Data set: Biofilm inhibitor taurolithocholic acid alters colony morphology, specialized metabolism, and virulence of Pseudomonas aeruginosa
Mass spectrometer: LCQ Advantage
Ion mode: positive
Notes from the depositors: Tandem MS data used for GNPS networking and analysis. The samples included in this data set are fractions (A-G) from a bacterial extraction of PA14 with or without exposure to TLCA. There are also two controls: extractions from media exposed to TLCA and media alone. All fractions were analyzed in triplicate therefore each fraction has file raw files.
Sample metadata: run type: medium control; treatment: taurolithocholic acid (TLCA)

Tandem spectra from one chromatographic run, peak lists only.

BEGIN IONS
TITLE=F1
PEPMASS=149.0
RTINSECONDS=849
101.8 9
105.0 5
116.7 100
129.6 13
134.0 5
134.6 49
148.7 24
END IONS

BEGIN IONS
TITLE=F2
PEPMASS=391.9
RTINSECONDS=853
149.0 100
163.0 4
166.7 55
259.8 6
260.5 14
278.8 56
END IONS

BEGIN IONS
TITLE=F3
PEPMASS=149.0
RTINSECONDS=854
84.9 6
107.0 5
116.5 100
130.9 5
134.4 29
END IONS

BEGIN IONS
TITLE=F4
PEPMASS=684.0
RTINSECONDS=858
266.6 8
284.7 10
298.6 10
340.9 14
354.8 16
356.9 10
357.6 6
358.4 73
372.2 11
373.1 5
428.8 100
END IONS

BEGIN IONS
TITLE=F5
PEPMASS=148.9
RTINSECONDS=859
84.7 6
116.7 100
134.3 45
END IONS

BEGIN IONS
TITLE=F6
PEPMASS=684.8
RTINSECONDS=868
269.1 5
284.7 9
340.9 4
354.9 14
358.5 67
359.5 5
372.5 14
428.8 100
429.8 8
460.2 6
END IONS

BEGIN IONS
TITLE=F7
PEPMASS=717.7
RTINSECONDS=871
338.0 71
368.9 14
410.1 23
427.0 77
479.4 24
523.1 100
536.3 36
561.2 35
592.3 16
593.0 7
605.0 50
621.6 69
623.2 38
643.2 50
689.6 56
690.7 5
699.8 42
701.3 63
717.6 90
END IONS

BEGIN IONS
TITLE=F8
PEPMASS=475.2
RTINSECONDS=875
222.7 4
279.4 5
308.4 5
317.0 5
325.3 4
333.8 8
334.7 57
343.1 5
346.4 4
348.6 29
350.3 11
351.0 6
351.7 28
352.4 100
362.8 13
365.1 11
366.3 49
370.0 5
378.1 8
379.9 19
380.5 41
394.1 13
394.8 12
425.8 15
444.8 5
456.9 6
END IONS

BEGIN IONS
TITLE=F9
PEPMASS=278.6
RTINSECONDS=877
87.0 14
106.0 21
147.8 13
149.1 26
156.3 13
166.8 100
190.6 9
195.9 5
204.7 5
231.6 5
233.1 23
236.2 11
250.7 16
254.9 16
262.2 9
268.8 52
END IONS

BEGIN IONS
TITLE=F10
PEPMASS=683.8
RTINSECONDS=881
284.6 9
340.9 13
342.2 5
354.8 15
356.9 10
358.5 62
372.5 8
428.8 100
460.4 5
488.7 4
END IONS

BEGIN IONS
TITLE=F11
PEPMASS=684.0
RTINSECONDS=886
268.9 8
284.7 6
325.2 6
340.8 10
354.9 17
357.5 6
358.4 67
360.6 5
372.0 5
372.7 10
428.8 100
END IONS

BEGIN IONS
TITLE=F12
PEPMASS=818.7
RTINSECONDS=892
309.5 46
325.7 66
348.3 36
466.5 18
574.5 10
579.2 83
590.2 24
599.1 58
673.7 77
720.8 62
746.2 35
755.3 91
758.4 60
772.4 4
782.7 24
801.7 100
END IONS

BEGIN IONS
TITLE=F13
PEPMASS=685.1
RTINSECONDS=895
284.8 6
298.7 6
340.9 8
354.8 14
355.9 4
358.5 73
359.5 19
372.5 16
386.4 4
428.8 100
429.9 42
460.7 6
END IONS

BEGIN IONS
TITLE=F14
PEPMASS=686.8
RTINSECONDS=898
224.8 8
240.5 6
267.0 8
269.4 7
284.7 5
325.3 5
344.4 5
354.8 21
356.8 22
358.1 38
358.7 23
359.7 27
360.5 38
373.6 5
374.8 13
385.9 5
428.0 5
428.8 43
430.0 57
430.9 100
431.7 17
448.7 4
460.6 7
462.0 7
641.1 4
END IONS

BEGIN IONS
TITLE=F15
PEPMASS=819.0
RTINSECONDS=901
286.9 30
326.4 26
355.0 73
498.8 10
547.0 38
637.2 25
683.1 78
707.3 12
709.7 31
714.0 36
718.0 10
754.1 7
755.8 5
768.5 14
789.0 10
791.0 17
799.0 100
819.3 16
END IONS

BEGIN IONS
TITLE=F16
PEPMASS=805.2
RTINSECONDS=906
320.1 5
413.1 89
414.1 100
489.3 4
550.4 6
673.1 5
759.7 13
768.3 16
775.3 7
END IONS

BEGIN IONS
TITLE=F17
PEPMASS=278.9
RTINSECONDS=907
92.7 5
138.4 5
149.0 82
163.1 5
166.7 67
203.1 4
204.6 100
232.8 8
239.4 5
256.1 8
END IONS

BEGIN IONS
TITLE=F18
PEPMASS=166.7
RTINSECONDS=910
104.7 4
120.0 41
133.5 9
134.5 22
148.9 100
151.6 4
152.6 7
166.6 23
END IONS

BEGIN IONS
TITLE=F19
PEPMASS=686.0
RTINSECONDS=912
220.8 4
268.7 5
270.1 5
284.5 6
294.9 5
312.4 12
325.0 5
341.9 10
343.3 5
354.6 9
355.9 13
356.7 9
358.5 85
359.6 43
360.5 14
372.6 8
373.7 9
374.5 4
387.2 4
428.8 83
429.8 100
430.8 35
447.1 9
460.8 13
572.7 9
END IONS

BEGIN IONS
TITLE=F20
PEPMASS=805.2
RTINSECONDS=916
413.0 100
414.1 84
423.7 5
440.2 8
575.1 6
759.4 4
769.1 12
END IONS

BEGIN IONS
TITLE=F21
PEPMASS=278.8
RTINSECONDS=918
120.1 14
149.0 100
166.7 38
180.6 19
184.1 14
204.7 84
232.9 8
236.7 11
251.1 21
261.4 5
279.1 5
END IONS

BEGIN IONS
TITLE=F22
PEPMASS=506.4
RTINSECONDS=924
220.9 20
249.4 10
253.6 19
319.1 16
321.9 5
369.9 8
386.5 32
393.9 7
394.9 14
424.9 24
450.9 3
462.1 32
470.1 7
489.1 5
494.4 8
506.2 100
END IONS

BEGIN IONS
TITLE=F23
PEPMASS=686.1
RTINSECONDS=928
238.5 6
267.0 12
280.9 6
284.9 17
287.5 5
298.6 15
299.5 6
341.0 8
341.9 5
342.9 13
351.4 7
355.0 12
355.9 22
356.8 8
357.8 18
358.5 82
359.5 32
360.6 39
370.1 7
372.3 16
373.2 5
373.8 9
374.5 8
387.3 5
387.9 5
428.9 61
429.9 100
430.9 97
461.6 13
472.2 6
489.1 8
557.0 10
573.4 6
603.4 5
604.3 4
686.3 11
END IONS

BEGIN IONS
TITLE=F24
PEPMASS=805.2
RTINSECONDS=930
280.8 5
412.9 75
414.0 100
502.3 4
585.2 13
640.6 8
666.5 14
671.4 6
721.8 6
END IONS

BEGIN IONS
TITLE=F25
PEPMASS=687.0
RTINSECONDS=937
224.8 8
238.9 5
280.6 5
284.3 6
286.8 8
294.6 8
326.2 5
327.1 5
342.9 13
355.0 7
355.9 7
357.3 24
358.5 47
359.4 27
360.5 50
361.4 10
372.5 5
373.4 11
374.5 20
386.9 6
428.8 45
429.9 35
430.8 100
431.9 14
441.9 7
446.2 5
448.9 14
462.4 14
574.0 8
614.3 5
640.6 5
669.1 6
END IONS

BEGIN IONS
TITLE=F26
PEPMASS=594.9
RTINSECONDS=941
382.0 15
405.2 12
458.9 6
471.1 5
477.8 7
486.6 7
509.4 15
519.1 24
576.8 69
577.5 20
578.2 100
END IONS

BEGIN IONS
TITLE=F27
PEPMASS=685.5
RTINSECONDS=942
284.6 5
285.7 5
325.5 9
334.8 5
340.8 5
341.8 5
342.5 5
355.0 5
355.7 12
357.5 6
358.4 54
359.5 45
372.0 4
372.7 8
373.6 18
386.3 5
428.8 75
429.8 100
573.0 4
END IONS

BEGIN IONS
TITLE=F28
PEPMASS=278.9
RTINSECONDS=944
85.8 8
114.7 6
115.4 11
120.4 13
148.9 100
166.8 69
203.5 8
204.4 13
205.1 33
218.9 8
229.6 20
246.1 5
250.9 7
259.9 13
262.9 24
266.6 4
271.5 32
END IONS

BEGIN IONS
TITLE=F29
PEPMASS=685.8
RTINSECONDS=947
266.9 5
284.6 6
285.7 6
325.1 5
327.2 5
342.2 13
354.7 11
355.9 11
356.8 11
358.6 100
359.6 43
360.6 22
371.8 6
372.7 8
373.7 19
428.8 73
429.7 96
430.7 24
445.8 10
460.6 5
END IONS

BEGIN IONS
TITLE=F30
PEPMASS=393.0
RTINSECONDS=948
149.0 100
150.0 54
163.0 5
166.7 47
167.8 35
168.9 4
260.9 20
261.6 9
278.1 5
278.7 31
279.7 83
280.7 6
END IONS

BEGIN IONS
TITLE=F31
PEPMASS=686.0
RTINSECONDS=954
266.8 4
284.5 7
294.8 4
298.7 5
325.0 9
341.7 6
342.4 7
354.9 8
356.0 9
357.3 12
358.5 59
359.5 48
360.5 28
373.7 5
428.8 80
429.8 100
430.8 48
446.6 6
460.1 6
END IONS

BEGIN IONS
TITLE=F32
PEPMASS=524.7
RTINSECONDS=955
186.8 21
209.1 20
211.9 14
243.6 7
265.9 19
281.2 9
326.4 36
336.0 12
342.1 13
360.0 13
377.0 42
380.9 15
397.9 30
410.8 18
411.6 17
425.5 22
432.3 11
442.4 22
445.1 5
479.8 15
481.1 13
495.6 13
498.8 9
506.8 100
END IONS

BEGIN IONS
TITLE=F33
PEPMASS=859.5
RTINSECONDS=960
355.4 71
468.3 40
503.2 18
540.1 19
588.9 27
629.1 36
666.0 79
689.2 73
711.0 6
716.1 49
754.9 20
756.4 24
759.8 55
778.7 25
795.5 42
810.6 26
812.1 31
812.8 100
827.5 24
830.4 19
842.2 37
END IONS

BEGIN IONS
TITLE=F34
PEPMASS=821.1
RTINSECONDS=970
300.6 16
376.7 8
493.1 22
533.1 7
536.0 14
564.6 4
694.0 18
705.8 20
710.7 100
714.4 10
732.9 41
734.6 31
741.0 17
787.9 17
END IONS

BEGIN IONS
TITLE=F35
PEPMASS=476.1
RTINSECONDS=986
240.8 5
268.5 11
307.9 4
316.9 19
333.7 24
334.6 64
335.6 25
348.7 32
349.8 17
350.9 17
352.0 74
352.7 100
353.7 12
360.2 8
362.7 49
363.9 10
365.1 22
366.0 24
366.6 77
378.4 7
380.1 55
380.9 36
381.7 9
392.5 11
394.3 34
395.4 12
397.4 5
419.7 6
426.7 13
END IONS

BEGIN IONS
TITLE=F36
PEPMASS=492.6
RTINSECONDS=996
193.0 15
212.7 12
222.6 9
229.3 15
254.3 19
267.0 49
267.7 18
268.7 43
280.9 23
285.0 28
286.2 16
334.7 38
346.5 30
348.2 36
351.8 100
352.5 17
353.2 28
361.2 11
367.3 14
368.6 12
379.8 17
380.8 23
388.6 23
395.6 18
397.1 71
398.2 28
411.3 74
412.2 96
425.5 39
428.6 8
449.0 8
457.0 21
473.2 25
474.1 74
475.0 36
492.3 59
END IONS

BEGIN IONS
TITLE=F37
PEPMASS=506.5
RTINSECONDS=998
269.0 67
295.2 28
331.1 9
348.5 65
350.7 40
360.9 28
379.1 100
382.6 43
393.9 62
402.4 23
411.7 77
417.3 17
460.1 7
464.3 77
465.4 25
478.7 28
488.1 7
489.7 26
492.1 21
495.5 38
506.1 87
END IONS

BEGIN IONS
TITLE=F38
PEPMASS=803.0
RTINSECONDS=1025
362.4 43
391.8 23
413.1 37
414.0 11
445.6 8
534.6 23
572.0 9
585.8 13
672.6 6
686.1 20
714.8 19
724.0 7
729.0 36
735.3 8
738.6 100
767.0 8
771.9 14
784.0 11
802.7 63
END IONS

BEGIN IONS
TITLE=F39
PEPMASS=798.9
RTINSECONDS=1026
310.1 62
365.4 34
426.6 30
431.6 34
440.4 26
551.2 38
637.0 52
642.2 21
701.3 40
706.0 26
725.5 100
752.3 87
754.9 46
761.0 50
767.1 17
780.8 67
END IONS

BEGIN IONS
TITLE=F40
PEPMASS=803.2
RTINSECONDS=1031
317.6 23
368.9 13
400.7 18
412.9 52
434.7 8
437.6 20
551.0 11
573.1 78
574.1 100
614.0 36
616.5 25
630.8 48
656.0 12
672.4 17
675.7 24
690.6 8
708.9 15
722.8 5
766.2 14
773.3 26
780.4 25
784.2 4
803.4 58
END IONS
